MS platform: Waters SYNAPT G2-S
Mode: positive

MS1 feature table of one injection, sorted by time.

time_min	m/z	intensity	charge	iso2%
0.75	371.226	4.0e3	-	-
0.75	187.088	3.0e3	-	-
0.75	369.134	3.0e3	-	-
0.75	251.058	2.5e3	-	-
0.75	275.034	1.9e3	-	-
0.78	171.099	3.3e3	-	-
0.78	225.109	3.3e3	-	-
0.78	215.125	3.2e3	-	-
0.78	478.164	3.1e3	-	-
0.78	157.083	2.7e3	-	-
0.81	303.141	3.7e3	-	-
0.81	114.091	1.8e3	-	-
0.85	151.938	4.1e3	-	-
0.85	172.956	4.1e3	-	-
0.85	229.141	3.6e3	-	-
0.85	90.903	2.1e3	-	-
0.85	174.954	1.9e3	-	-
0.85	273.166	1.8e3	-	-
0.85	149.023	1.4e3	-	-
0.85	129.934	8.9e2	-	-
0.88	171.149	1.8e3	-	-
0.88	154.990	1.7e3	-	-
0.92	96.961	2.9e3	-	-
0.92	293.854	2.2e3	-	-
0.92	126.956	1.5e3	-	-
0.92	143.040	1.4e3	-	-
0.92	102.013	1.4e3	-	-
0.92	172.977	1.0e3	-	-
0.92	84.960	9.9e2	-	-
0.92	182.190	7.6e2	-	-
0.92	267.852	7.6e2	-	-
0.92	104.009	7.5e2	-	-
0.92	158.096	7.1e2	-	-
0.92	144.998	6.8e2	-	-
0.92	222.959	5.9e2	-	-
0.95	88.969	2.0e3	-	-
0.95	155.975	1.9e3	-	-
0.95	90.948	1.6e3	-	-
0.95	145.035	1.4e3	-	-
0.95	213.888	1.2e3	-	-
0.95	137.964	1.0e3	-	-
0.95	100.957	1.0e3	-	-
0.95	137.987	1.0e3	-	-
0.95	294.862	1.0e3	-	-
0.95	106.979	9.6e2	-	-
0.95	150.112	8.5e2	-	-
0.95	182.962	8.2e2	-	-
0.95	169.977	7.4e2	-	-
0.95	289.904	7.3e2	-	-
0.95	398.758	4.1e2	-	-
0.95	171.978	3.8e2	-	-
0.95	106.992	3.5e2	-	-
0.99	118.967	1.7e3	-	-
0.99	70.958	1.0e3	-	-
0.99	218.867	9.8e2	-	-
0.99	183.912	5.9e2	-	-
0.99	237.935	5.8e2	-	-
0.99	140.994	5.7e2	-	-
0.99	408.789	5.5e2	-	-
0.99	236.876	4.8e2	-	-
0.99	237.909	4.4e2	-	-
0.99	348.887	4.4e2	-	-
0.99	134.040	4.3e2	-	-
0.99	143.980	3.8e2	-	-
0.99	246.936	3.7e2	-	-
0.99	249.908	3.6e2	-	-
0.99	313.905	3.5e2	-	-
0.99	103.943	3.2e2	-	-
0.99	156.983	2.7e2	-	-
0.99	105.934	2.1e2	-	-
1.02	241.883	2.5e3	1	-
1.02	208.943	2.4e3	-	-
1.02	112.956	2.0e3	-	-
1.02	276.896	1.9e3	-	-
1.02	153.997	8.4e2	-	-
1.02	206.917	7.1e2	-	-
1.02	144.966	7.0e2	-	-
1.02	71.929	5.8e2	-	-
1.02	126.970	5.6e2	-	-
1.02	239.888	4.2e2	-	-
1.02	181.932	4.2e2	-	-
1.02	252.872	4.1e2	-	-
1.02	304.893	3.8e2	-	-
1.02	253.882	3.6e2	-	-
1.02	215.903	2.9e2	-	-
1.02	114.971	2.7e2	-	-
1.02	309.202	2.1e2	-	-
1.07	226.954	1.6e3	-	-
1.07	125.961	1.5e3	-	-
1.07	158.961	1.4e3	-	-
1.07	303.882	1.1e3	-	-
1.07	108.958	8.9e2	-	-
1.07	217.859	8.0e2	-	-
1.07	142.966	7.9e2	-	-
1.07	253.879	6.4e2	-	-
1.07	247.892	4.7e2	-	-
1.07	363.788	3.7e2	-	-
1.07	280.869	3.4e2	-	-
1.07	184.924	3.2e2	-	-
1.07	234.946	3.1e2	-	-
